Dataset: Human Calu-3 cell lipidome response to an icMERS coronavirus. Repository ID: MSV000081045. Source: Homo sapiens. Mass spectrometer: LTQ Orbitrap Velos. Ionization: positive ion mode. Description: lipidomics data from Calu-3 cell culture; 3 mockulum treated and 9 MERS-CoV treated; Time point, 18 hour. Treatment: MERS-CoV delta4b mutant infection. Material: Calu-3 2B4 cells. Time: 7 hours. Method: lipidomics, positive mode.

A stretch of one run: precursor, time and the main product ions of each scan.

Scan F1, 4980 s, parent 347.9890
<pre>
- 178.0007 | 11
- 180.2034 | 11
- 203.1485 | 14
- 218.0765 | 7
- 219.0783 | 8
- 259.1302 | 18
- 260.2928 | 7
- 262.9921 | 8
- 284.1033 | 8
- 288.2176 | 39
- 289.2700 | 21
- 290.0954 | 18
- 291.0704 | 9
- 291.7643 | 7
- 304.1423 | 18
- 306.2668 | 18
- 312.3163 | 10
- 313.1303 | 17
- 329.3174 | 43
- 330.3290 | 100
- 331.1451 | 28
- 338.2652 | 11
</pre>

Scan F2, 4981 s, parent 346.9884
<pre>
- 123.1327 | 7
- 179.1661 | 9
- 186.9266 | 18
- 215.1470 | 8
- 217.1329 | 8
- 219.1988 | 7
- 231.1302 | 7
- 262.0667 | 15
- 264.9806 | 10
- 273.2748 | 12
- 286.1399 | 8
- 287.1578 | 28
- 289.2249 | 25
- 291.3060 | 11
- 301.2210 | 9
- 304.3587 | 13
- 305.2058 | 30
- 315.2047 | 8
- 319.3261 | 29
- 328.2698 | 7
- 329.2332 | 100
- 330.2131 | 29
</pre>

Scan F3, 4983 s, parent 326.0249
<pre>
- 98.9836 | 13
- 223.9940 | 28
- 224.9781 | 53
- 233.0358 | 6
- 249.9737 | 15
- 266.0048 | 11
- 266.9858 | 100
- 267.0100 | 21
- 267.9924 | 8
</pre>

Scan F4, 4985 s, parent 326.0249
<pre>
- 133.0323 | 6
- 137.0195 | 6
- 197.0181 | 8
- 239.0497 | 4
- 245.0965 | 8
- 250.9529 | 31
- 253.1357 | 6
- 266.9375 | 100
- 269.0989 | 4
- 285.1334 | 6
- 308.3015 | 6
- 309.1489 | 24
- 310.2751 | 5
</pre>

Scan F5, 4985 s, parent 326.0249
<pre>
- 223.9778 | 6
- 224.9783 | 33
- 266.0052 | 41
- 266.9886 | 100
</pre>

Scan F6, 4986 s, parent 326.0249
<pre>
- 181.0910 | 6
- 182.0626 | 6
- 241.0962 | 5
- 248.2485 | 5
- 251.2284 | 6
- 266.0358 | 100
- 267.0238 | 35
- 268.1961 | 7
- 284.1673 | 10
- 290.2714 | 7
- 291.3398 | 6
- 308.2714 | 47
- 309.2819 | 15
</pre>

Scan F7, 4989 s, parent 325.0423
<pre>
- 137.1108 | 5
- 181.0624 | 11
- 193.1223 | 4
- 237.1866 | 7
- 243.0114 | 9
- 251.2132 | 5
- 263.2219 | 5
- 264.2267 | 5
- 265.0389 | 100
- 266.1055 | 26
- 267.1618 | 19
- 279.2965 | 5
- 283.1071 | 10
- 289.2343 | 10
- 306.2434 | 23
- 307.2290 | 89
- 308.2358 | 7
</pre>

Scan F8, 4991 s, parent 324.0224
<pre>
- 179.1350 | 11
- 180.0240 | 14
- 196.0055 | 6
- 209.2368 | 6
- 210.1755 | 7
- 215.0093 | 7
- 235.2001 | 14
- 236.1540 | 8
- 238.9664 | 20
- 242.2883 | 6
- 261.2423 | 9
- 263.2453 | 12
- 264.0841 | 91
- 265.1033 | 63
- 266.0563 | 21
- 278.2526 | 14
- 280.2536 | 6
- 281.2089 | 13
- 282.2626 | 13
- 305.2914 | 50
- 306.2524 | 100
- 307.2772 | 29
</pre>

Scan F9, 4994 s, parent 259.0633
<pre>
- 133.0478 | 6
- 139.0480 | 7
- 156.0244 | 8
- 156.9917 | 52
- 175.1566 | 10
- 177.0302 | 14
- 185.1670 | 9
- 189.1868 | 10
- 197.1810 | 7
- 198.1393 | 13
- 199.1281 | 34
- 200.0787 | 10
- 202.1814 | 6
- 203.0251 | 6
- 213.2722 | 6
- 214.7709 | 9
- 216.2112 | 12
- 217.0689 | 100
- 223.1581 | 10
- 231.1399 | 10
- 241.2296 | 78
- 242.0829 | 38
</pre>

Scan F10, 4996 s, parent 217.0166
<pre>
- 59.0821 | 7
- 115.0477 | 4
- 129.0476 | 6
- 155.0506 | 13
- 157.0217 | 100
- 157.9510 | 12
- 161.0447 | 5
- 173.0826 | 35
- 175.0753 | 10
- 176.0216 | 6
- 198.2296 | 5
- 199.1345 | 33
</pre>

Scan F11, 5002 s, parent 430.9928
<pre>
- 98.9837 | 100
- 104.9918 | 82
- 208.9525 | 47
- 210.9489 | 22
- 311.2937 | 55
- 312.2967 | 11
- 318.9198 | 5
- 320.9189 | 8
- 341.0164 | 7
- 342.0163 | 15
- 343.0147 | 29
- 360.0320 | 5
- 361.0248 | 9
- 364.8693 | 7
- 366.8700 | 4
</pre>

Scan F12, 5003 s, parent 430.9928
<pre>
- 104.9528 | 19
- 208.8979 | 12
- 237.1257 | 25
- 268.9601 | 9
- 311.3029 | 100
- 312.3065 | 30
- 318.9583 | 48
- 320.9132 | 89
- 342.1236 | 15
- 343.1282 | 41
- 346.0309 | 17
- 347.1887 | 12
- 348.9800 | 51
- 361.1216 | 9
- 369.4066 | 10
- 370.2092 | 13
- 371.2381 | 32
- 372.3712 | 22
- 373.1295 | 41
- 403.2195 | 10
- 412.4665 | 20
- 413.3286 | 62
</pre>

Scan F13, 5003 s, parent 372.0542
<pre>
- 104.9920 | 6
- 228.9008 | 100
- 315.0102 | 29
</pre>

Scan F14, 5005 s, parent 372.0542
<pre>
- 286.9682 | 10
- 289.9964 | 6
- 290.9322 | 4
- 312.0044 | 6
- 313.2607 | 6
- 313.9836 | 100
- 314.9961 | 12
- 354.3314 | 9
- 355.2430 | 7
- 356.1672 | 7
</pre>

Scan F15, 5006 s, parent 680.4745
<pre>
- 424.4922 | 7
- 439.2639 | 7
- 479.5568 | 7
- 501.4058 | 9
- 507.5530 | 8
- 533.8599 | 7
- 595.1608 | 25
- 596.0219 | 19
- 598.2499 | 13
- 599.2486 | 7
- 603.4940 | 8
- 620.4299 | 35
- 621.2712 | 15
- 622.3207 | 31
- 623.2159 | 25
- 624.5138 | 29
- 634.6335 | 6
- 636.5112 | 8
- 644.5258 | 7
- 645.4084 | 16
- 662.4374 | 100
- 663.4135 | 41
</pre>

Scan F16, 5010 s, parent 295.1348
<pre>
- 123.1283 | 6
- 136.9971 | 9
- 149.1653 | 4
- 177.1716 | 6
- 178.9478 | 14
- 191.1524 | 6
- 193.1844 | 11
- 207.0551 | 10
- 221.0822 | 9
- 233.2133 | 5
- 235.1179 | 39
- 236.0013 | 4
- 237.0349 | 24
- 239.1458 | 6
- 249.0989 | 5
- 251.1455 | 5
- 252.9779 | 15
- 259.2078 | 9
- 267.2142 | 5
- 276.3422 | 5
- 277.1442 | 100
- 278.1152 | 15
</pre>

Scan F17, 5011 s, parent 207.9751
<pre>
- 98.0672 | 9
- 111.0546 | 6
- 123.1497 | 9
- 123.9170 | 10
- 125.1667 | 11
- 126.0581 | 13
- 137.1510 | 6
- 138.1142 | 6
- 139.1330 | 8
- 146.1723 | 6
- 148.0831 | 29
- 149.0825 | 7
- 150.1294 | 15
- 151.0627 | 16
- 165.1792 | 45
- 166.0982 | 94
- 167.1316 | 24
- 178.1417 | 6
- 180.2222 | 46
- 189.2081 | 29
- 190.1654 | 32
- 191.1901 | 100
</pre>

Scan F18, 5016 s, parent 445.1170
<pre>
- 195.1234 | 6
- 253.1540 | 4
- 313.1675 | 5
- 341.0017 | 7
- 363.1996 | 4
- 371.3185 | 6
- 385.0695 | 19
- 387.2142 | 8
- 426.3693 | 5
- 427.3280 | 30
- 429.1100 | 100
- 436.8466 | 11
</pre>

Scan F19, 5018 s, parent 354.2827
<pre>
- 103.0080 | 100
- 175.0528 | 62
- 295.1083 | 4
- 336.3279 | 23
- 337.2474 | 29
</pre>

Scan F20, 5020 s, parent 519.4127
<pre>
- 239.1465 | 7
- 293.2664 | 7
- 349.3387 | 7
- 413.1977 | 7
- 417.3135 | 7
- 431.4348 | 11
- 434.3552 | 15
- 435.2441 | 21
- 437.2187 | 20
- 438.1016 | 7
- 445.4127 | 12
- 458.5041 | 6
- 459.3191 | 51
- 460.4164 | 12
- 461.3459 | 35
- 473.4648 | 7
- 475.4533 | 9
- 476.5131 | 8
- 477.4450 | 10
- 483.4928 | 11
- 501.5095 | 100
- 502.4109 | 24
</pre>

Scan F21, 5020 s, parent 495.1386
<pre>
- 259.0640 | 100
- 383.1393 | 11
- 439.2017 | 37
</pre>

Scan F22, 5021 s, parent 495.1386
<pre>
- 259.0057 | 100
- 383.1677 | 4
- 407.2462 | 4
- 413.1826 | 8
- 435.2871 | 13
- 439.2017 | 86
- 476.4974 | 9
- 477.4499 | 23
</pre>

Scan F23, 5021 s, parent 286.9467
<pre>
- 104.9918 | 100
- 177.0668 | 12
</pre>

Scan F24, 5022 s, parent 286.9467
<pre>
- 104.8995 | 100
- 155.0282 | 6
- 177.0936 | 5
- 205.0114 | 15
- 213.1292 | 9
- 226.2888 | 4
- 227.0791 | 16
- 227.9934 | 5
- 228.9861 | 30
- 231.0519 | 5
- 243.2341 | 4
- 244.1608 | 5
- 245.0200 | 10
- 245.9290 | 5
- 251.1956 | 5
- 258.0816 | 4
- 268.2162 | 5
- 269.1913 | 38
</pre>

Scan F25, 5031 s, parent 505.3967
<pre>
- 319.0984 | 5
- 347.0717 | 5
- 417.3419 | 14
- 420.0503 | 8
- 421.1592 | 9
- 423.1923 | 28
- 424.0951 | 9
- 429.3416 | 5
- 431.5175 | 11
- 442.2437 | 4
- 443.4504 | 7
- 445.3021 | 34
- 446.4488 | 13
- 447.2973 | 22
- 459.4539 | 9
- 463.1682 | 5
- 469.4805 | 12
- 470.1941 | 5
- 487.3945 | 100
- 488.3414 | 28
- 489.0584 | 5
- 497.0929 | 34
</pre>

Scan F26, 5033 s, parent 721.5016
<pre>
- 184.1062 | 20
- 605.1932 | 18
- 636.4745 | 33
- 637.2215 | 21
- 639.5226 | 23
- 643.6081 | 18
- 645.7434 | 16
- 658.7955 | 17
- 659.6998 | 18
- 660.8734 | 32
- 661.5650 | 94
- 662.3591 | 35
- 663.4210 | 58
- 677.0434 | 18
- 678.4069 | 20
- 684.8665 | 20
- 685.8847 | 30
- 686.7171 | 17
- 702.7649 | 27
- 703.6208 | 100
- 704.5933 | 29
- 705.5158 | 18
</pre>

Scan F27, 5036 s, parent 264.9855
<pre>
- 81.0109 | 5
- 95.0767 | 6
- 109.0586 | 4
- 111.0250 | 6
- 135.0302 | 5
- 137.0778 | 6
- 149.0066 | 5
- 151.0998 | 10
- 163.1625 | 4
- 165.1411 | 7
- 205.0963 | 10
- 207.1432 | 5
- 219.1530 | 6
- 223.1251 | 4
- 246.1863 | 9
- 247.2104 | 100
- 248.1126 | 6
</pre>

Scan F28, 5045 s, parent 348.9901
<pre>
- 187.1066 | 10
- 195.2459 | 5
- 219.1725 | 6
- 223.1862 | 5
- 233.1241 | 5
- 235.1821 | 6
- 249.0403 | 7
- 261.2780 | 14
- 266.9583 | 43
- 279.3013 | 6
- 288.1802 | 5
- 289.1867 | 33
- 290.2553 | 6
- 291.1482 | 29
- 303.3507 | 16
- 305.3146 | 18
- 307.2318 | 14
- 321.3972 | 7
- 329.0515 | 6
- 330.3466 | 17
- 331.3513 | 100
- 332.2774 | 9
</pre>

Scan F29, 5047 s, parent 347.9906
<pre>
- 178.0909 | 18
- 186.9990 | 14
- 205.1898 | 14
- 231.1565 | 16
- 241.1368 | 11
- 260.1530 | 25
- 263.1255 | 16
- 266.0025 | 9
- 276.3426 | 12
- 287.1403 | 16
- 288.1638 | 48
- 289.9257 | 31
- 291.1008 | 13
- 304.0371 | 28
- 305.1564 | 9
- 306.1895 | 15
- 307.0616 | 12
- 313.2430 | 11
- 320.1544 | 9
- 329.2751 | 28
- 330.2402 | 100
- 331.3166 | 32
</pre>

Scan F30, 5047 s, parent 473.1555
<pre>
- 103.0750 | 10
- 104.9919 | 12
- 116.9676 | 6
- 195.0356 | 79
- 237.0823 | 49
- 296.9399 | 8
- 320.9629 | 5
- 359.9896 | 4
- 361.1561 | 32
- 386.4218 | 4
- 417.2181 | 100
</pre>

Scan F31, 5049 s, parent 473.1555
<pre>
- 195.0724 | 10
- 237.0488 | 100
- 341.2282 | 4
- 385.2871 | 6
- 388.2022 | 7
- 389.0878 | 4
- 391.1252 | 5
- 399.3907 | 5
- 413.1116 | 18
- 415.2452 | 14
- 417.2482 | 67
- 437.1512 | 5
- 454.3886 | 6
- 455.3585 | 32
- 456.2813 | 7
</pre>

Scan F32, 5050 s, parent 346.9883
<pre>
- 121.1371 | 8
- 186.9905 | 18
- 189.2364 | 9
- 209.1738 | 23
- 258.2901 | 12
- 261.9865 | 18
- 265.0616 | 23
- 285.2454 | 8
- 287.3278 | 35
- 289.0248 | 28
- 291.2367 | 11
- 301.3325 | 14
- 302.1764 | 8
- 303.2916 | 15
- 304.2130 | 8
- 305.1433 | 23
- 306.0920 | 9
- 311.2577 | 12
- 319.2478 | 12
- 328.3648 | 10
- 329.2421 | 100
- 330.2057 | 28
</pre>

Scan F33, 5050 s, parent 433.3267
<pre>
- 98.9837 | 100
- 104.9918 | 36
- 123.0397 | 5
- 149.0229 | 51
- 168.9907 | 7
- 186.9946 | 64
- 208.9525 | 26
- 210.9495 | 26
- 238.9991 | 31
- 265.1948 | 4
- 268.9999 | 9
- 275.8558 | 4
- 322.9171 | 6
- 350.3078 | 5
- 415.3512 | 6
</pre>

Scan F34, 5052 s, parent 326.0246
<pre>
- 98.9837 | 14
- 174.9916 | 4
- 223.9941 | 26
- 224.9783 | 52
- 233.0360 | 5
- 249.9736 | 13
- 266.0050 | 15
- 266.9859 | 100
- 267.0102 | 20
- 267.9919 | 7
</pre>

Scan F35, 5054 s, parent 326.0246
<pre>
- 123.0494 | 5
- 132.9905 | 6
- 136.9465 | 5
- 175.0064 | 6
- 196.9885 | 9
- 244.9890 | 10
- 250.9543 | 35
- 253.1839 | 8
- 266.0218 | 5
- 266.9796 | 100
- 269.1287 | 9
- 285.1342 | 8
- 291.2133 | 5
- 308.2533 | 7
- 309.1262 | 26
- 310.1194 | 6
</pre>

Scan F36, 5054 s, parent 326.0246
<pre>
- 223.9776 | 7
- 224.9782 | 35
- 266.0051 | 42
- 266.9885 | 100
</pre>

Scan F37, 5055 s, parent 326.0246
<pre>
- 241.0876 | 4
- 244.1250 | 4
- 265.1141 | 12
- 265.9509 | 100
- 266.9759 | 35
- 268.0835 | 8
- 307.2280 | 25
- 308.1958 | 38
- 309.1724 | 14
</pre>

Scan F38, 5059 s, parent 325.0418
<pre>
- 123.0987 | 5
- 181.0630 | 11
- 193.0603 | 9
- 209.1418 | 5
- 227.0795 | 4
- 233.2294 | 4
- 237.1535 | 8
- 240.0611 | 5
- 243.0764 | 15
- 251.2128 | 9
- 263.2539 | 6
- 265.0199 | 100
- 265.9878 | 30
- 267.1120 | 24
- 279.2491 | 13
- 281.1012 | 4
- 283.1599 | 6
- 289.2645 | 11
- 306.2493 | 17
- 307.2198 | 87
- 308.1353 | 7
</pre>

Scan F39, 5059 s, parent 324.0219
<pre>
- 222.9758 | 18
- 238.9991 | 5
- 264.0024 | 45
- 264.9862 | 100
</pre>

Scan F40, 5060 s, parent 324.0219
<pre>
- 137.0748 | 9
- 179.0028 | 10
- 180.0585 | 29
- 180.9142 | 11
- 209.1803 | 11
- 235.2892 | 18
- 239.0716 | 14
- 249.2503 | 10
- 250.2664 | 9
- 262.1492 | 9
- 263.2429 | 21
- 264.0759 | 100
- 265.0354 | 64
- 266.1686 | 23
- 278.2321 | 17
- 280.2338 | 9
- 281.2217 | 8
- 282.2733 | 11
- 288.3160 | 14
- 305.3378 | 83
- 306.2355 | 100
- 307.1934 | 24
</pre>

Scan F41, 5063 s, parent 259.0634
<pre>
- 105.0773 | 4
- 115.0688 | 7
- 135.1316 | 6
- 147.0540 | 10
- 156.9574 | 36
- 174.9875 | 12
- 177.0955 | 17
- 185.0072 | 6
- 198.1236 | 8
- 199.0873 | 44
- 200.9778 | 17
- 203.1141 | 7
- 213.1325 | 14
- 215.1144 | 16
- 216.0733 | 5
- 217.0422 | 100
- 222.1801 | 6
- 223.1552 | 11
- 240.2250 | 12
- 241.1130 | 80
- 242.1086 | 25
- 259.0647 | 14
</pre>

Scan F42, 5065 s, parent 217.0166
<pre>
- 115.0633 | 11
- 155.0550 | 35
- 157.0172 | 100
- 157.9901 | 14
- 159.0542 | 4
- 173.0367 | 50
- 174.9910 | 10
- 189.0506 | 11
- 199.0157 | 60
</pre>

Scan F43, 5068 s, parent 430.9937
<pre>
- 98.9837 | 100
- 104.9918 | 73
- 147.0655 | 4
- 208.9527 | 38
- 210.9492 | 21
- 311.2938 | 63
- 312.2955 | 12
- 320.9174 | 9
- 341.0160 | 5
- 342.0152 | 9
- 343.0143 | 26
- 360.0288 | 7
- 361.0250 | 8
- 364.8701 | 6
</pre>

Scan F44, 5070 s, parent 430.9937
<pre>
- 104.8929 | 25
- 208.9433 | 9
- 210.9941 | 7
- 237.0438 | 21
- 311.2493 | 100
- 312.2628 | 16
- 318.8770 | 41
- 320.9174 | 69
- 340.9363 | 10
- 342.1118 | 8
- 342.9783 | 27
- 346.0810 | 7
- 348.9878 | 53
- 369.4058 | 7
- 371.1331 | 34
- 373.1073 | 22
- 385.4336 | 7
- 386.7614 | 10
- 402.2801 | 8
- 412.3880 | 22
- 413.3281 | 62
- 414.2879 | 13
</pre>

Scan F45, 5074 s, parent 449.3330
<pre>
- 106.0605 | 34
- 109.1007 | 43
- 119.8804 | 31
- 123.1162 | 51
- 124.0630 | 27
- 128.9226 | 34
- 149.0234 | 72
- 150.0258 | 53
- 176.0129 | 28
- 179.0255 | 69
- 249.7309 | 39
- 266.9861 | 100
- 267.1038 | 31
- 378.1585 | 30
- 406.2734 | 30
- 431.4135 | 45
</pre>

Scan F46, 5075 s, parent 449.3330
<pre>
- 85.0390 | 9
- 141.0880 | 20
- 142.0695 | 14
- 149.0421 | 7
- 289.1372 | 8
- 290.1967 | 32
- 291.1261 | 25
- 308.2032 | 6
- 309.2610 | 16
- 361.4243 | 12
- 364.2018 | 7
- 365.3643 | 8
- 367.1306 | 15
- 375.2096 | 9
- 389.1798 | 59
- 390.1198 | 8
- 391.2329 | 25
- 407.2592 | 10
- 413.4299 | 7
- 431.3429 | 100
- 432.2395 | 28
- 433.1689 | 11
</pre>

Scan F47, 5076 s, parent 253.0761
<pre>
- 123.0570 | 4
- 136.9673 | 9
- 138.0262 | 15
- 150.9900 | 7
- 168.9211 | 13
- 179.1021 | 6
- 192.9572 | 70
- 195.0122 | 14
- 196.1764 | 27
- 207.2170 | 9
- 209.2420 | 4
- 210.9377 | 100
- 217.1605 | 9
- 235.1465 | 80
- 236.1999 | 20
</pre>

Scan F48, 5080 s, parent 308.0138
<pre>
- 150.0849 | 7
- 164.0988 | 12
- 177.9866 | 22
- 179.0632 | 7
- 179.9081 | 6
- 194.1431 | 11
- 208.1362 | 7
- 220.2581 | 6
- 223.8216 | 14
- 229.2331 | 8
- 235.1897 | 8
- 248.0664 | 31
- 249.1786 | 14
- 250.1568 | 16
- 264.1854 | 10
- 266.0298 | 30
- 267.0039 | 54
- 271.2046 | 8
- 272.1212 | 7
- 289.2086 | 36
- 290.1870 | 100
- 291.2707 | 49
</pre>

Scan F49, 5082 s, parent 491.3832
<pre>
- 270.2607 | 16
- 319.0700 | 5
- 353.0999 | 7
- 375.2315 | 6
- 389.2196 | 7
- 403.3309 | 13
- 406.8694 | 10
- 409.0712 | 34
- 410.0520 | 9
- 415.4747 | 7
- 417.3762 | 6
- 429.3327 | 8
- 431.2392 | 52
- 433.1368 | 28
- 434.2187 | 6
- 447.2834 | 9
- 449.3174 | 9
- 450.1451 | 10
- 455.3258 | 10
- 473.4002 | 100
- 474.3466 | 30
- 482.5719 | 7
</pre>

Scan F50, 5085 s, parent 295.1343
<pre>
- 123.0158 | 6
- 137.0147 | 5
- 179.0434 | 12
- 181.0850 | 4
- 193.1373 | 4
- 207.1004 | 8
- 221.0360 | 5
- 225.0627 | 5
- 235.0537 | 17
- 237.0249 | 34
- 239.1081 | 9
- 249.2019 | 9
- 252.1199 | 5
- 253.1186 | 8
- 259.0758 | 11
- 267.2203 | 6
- 276.1669 | 5
- 277.1364 | 100
- 278.0818 | 11
</pre>

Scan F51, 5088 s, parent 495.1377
<pre>
- 259.0641 | 100
- 383.1396 | 10
- 439.2020 | 37
</pre>

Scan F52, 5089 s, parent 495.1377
<pre>
- 259.0113 | 100
- 383.2399 | 4
- 413.2029 | 8
- 435.3124 | 9
- 439.1818 | 81
- 476.4127 | 7
- 477.3914 | 20
</pre>

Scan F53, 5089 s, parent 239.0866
<pre>
- 116.9675 | 57
- 117.9708 | 24
- 134.9778 | 4
- 138.0000 | 47
- 161.9997 | 21
- 179.0264 | 56
- 180.9944 | 28
- 182.1534 | 13
- 195.0356 | 41
- 196.0389 | 100
- 196.1688 | 4
- 197.0402 | 59
- 222.1847 | 5
- 239.0877 | 31
</pre>

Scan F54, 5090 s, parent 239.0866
<pre>
- 124.0418 | 6
- 133.0405 | 7
- 177.1187 | 6
- 178.9652 | 100
- 181.1363 | 7
- 182.1153 | 13
- 195.1442 | 16
- 196.0313 | 45
- 197.0382 | 51
- 221.1795 | 48
- 222.2346 | 7
</pre>

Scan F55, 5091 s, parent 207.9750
<pre>
- 110.1042 | 11
- 111.1012 | 11
- 125.1265 | 43
- 134.0700 | 7
- 136.1415 | 10
- 147.1931 | 25
- 148.1132 | 33
- 149.0856 | 9
- 150.0667 | 24
- 151.1006 | 26
- 152.1714 | 8
- 163.1598 | 22
- 165.0807 | 33
- 166.1163 | 51
- 166.9604 | 15
- 179.2128 | 6
- 180.1725 | 78
- 189.1003 | 19
- 190.0540 | 100
- 191.0717 | 82
- 192.0872 | 8
- 203.0540 | 6
</pre>

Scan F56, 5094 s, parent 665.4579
<pre>
- 552.4488 | 5
- 553.4351 | 17
- 605.3362 | 6
- 607.0547 | 6
- 608.4487 | 25
- 609.4045 | 100
- 647.5189 | 15
- 648.3960 | 7
</pre>

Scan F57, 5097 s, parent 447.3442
<pre>
- 85.0621 | 24
- 99.0240 | 22
- 141.0085 | 86
- 148.9565 | 8
- 289.0754 | 100
- 307.1591 | 41
- 429.3156 | 8
- 431.1146 | 7
</pre>

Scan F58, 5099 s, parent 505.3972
<pre>
- 349.2637 | 6
- 389.3802 | 6
- 417.3264 | 6
- 420.2097 | 8
- 421.1408 | 7
- 422.9788 | 20
- 424.1739 | 7
- 429.1193 | 6
- 431.0714 | 5
- 444.3720 | 8
- 445.2540 | 38
- 446.1840 | 10
- 447.3215 | 21
- 448.3221 | 6
- 461.4665 | 6
- 463.4814 | 8
- 469.5452 | 9
- 483.8012 | 5
- 487.3763 | 100
- 488.4124 | 33
- 489.3205 | 8
- 496.7362 | 39
</pre>

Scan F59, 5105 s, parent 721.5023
<pre>
- 184.0489 | 21
- 397.4465 | 13
- 533.5305 | 11
- 547.5036 | 13
- 573.6800 | 11
- 615.3592 | 14
- 635.9416 | 15
- 637.0284 | 34
- 639.2476 | 21
- 661.5170 | 85
- 662.4667 | 38
- 663.6046 | 36
- 664.6456 | 13
- 675.6525 | 12
- 677.2828 | 18
- 678.8309 | 15
- 685.4808 | 13
- 686.5068 | 11
- 692.8317 | 12
- 703.1406 | 42
- 703.8399 | 100
- 704.6952 | 22
</pre>

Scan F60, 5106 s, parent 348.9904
<pre>
- 93.9921 | 15
- 104.9920 | 76
- 121.1015 | 20
- 123.0797 | 30
- 135.1164 | 25
- 149.9567 | 20
- 175.8898 | 18
- 179.1010 | 16
- 184.9848 | 100
- 215.1098 | 19
- 288.9824 | 53
- 291.1529 | 26
- 331.2547 | 26
</pre>

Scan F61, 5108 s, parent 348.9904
<pre>
- 185.0602 | 5
- 186.9557 | 13
- 193.0349 | 7
- 205.0931 | 6
- 229.0606 | 6
- 233.1412 | 6
- 237.2213 | 9
- 246.9899 | 8
- 261.1830 | 8
- 266.9741 | 26
- 289.1101 | 36
- 291.1014 | 30
- 293.2846 | 7
- 303.2269 | 10
- 305.3357 | 14
- 306.1916 | 7
- 307.2557 | 6
- 313.2697 | 6
- 321.3723 | 12
- 330.2506 | 19
- 331.3090 | 100
- 332.1409 | 18
</pre>

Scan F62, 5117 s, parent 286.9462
<pre>
- 104.9918 | 100
- 177.0667 | 10
</pre>

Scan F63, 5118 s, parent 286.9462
<pre>
- 104.9240 | 100
- 155.0347 | 8
- 171.0466 | 4
- 177.1081 | 13
- 205.0230 | 25
- 213.1458 | 11
- 226.0690 | 7
- 227.1771 | 28
- 228.1954 | 9
- 229.0016 | 24
- 241.2085 | 6
- 244.1535 | 12
- 245.1839 | 16
- 251.1914 | 5
- 268.2660 | 21
- 269.1418 | 34
- 270.1572 | 11
</pre>
